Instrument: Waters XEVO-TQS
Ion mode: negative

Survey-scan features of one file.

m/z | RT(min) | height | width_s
264.721 | 8.61 | 1.3e8 | 11
265.105 | 8.61 | 1.3e8 | 11
264.593 | 8.61 | 1.2e8 | 11
265.169 | 8.61 | 1.2e8 | 11
264.529 | 8.61 | 1.1e8 | 13
265.233 | 8.61 | 9.3e7 | 13
264.465 | 8.61 | 8.6e7 | 13
265.297 | 8.61 | 7.0e7 | 13
265.361 | 8.61 | 4.2e7 | 13
265.425 | 8.61 | 2.4e7 | 11
265.809 | 8.61 | 1.8e7 | 16
265.553 | 8.61 | 1.4e7 | 8
265.937 | 8.61 | 1.4e7 | 8
230.855 | 8.78 | 7.1e7 | 13
231.111 | 8.78 | 6.8e7 | 8
231.175 | 8.78 | 5.8e7 | 8
449.981 | 10.80 | 1.4e7 | 129
94.872 | 11.95 | 1.3e7 | 116
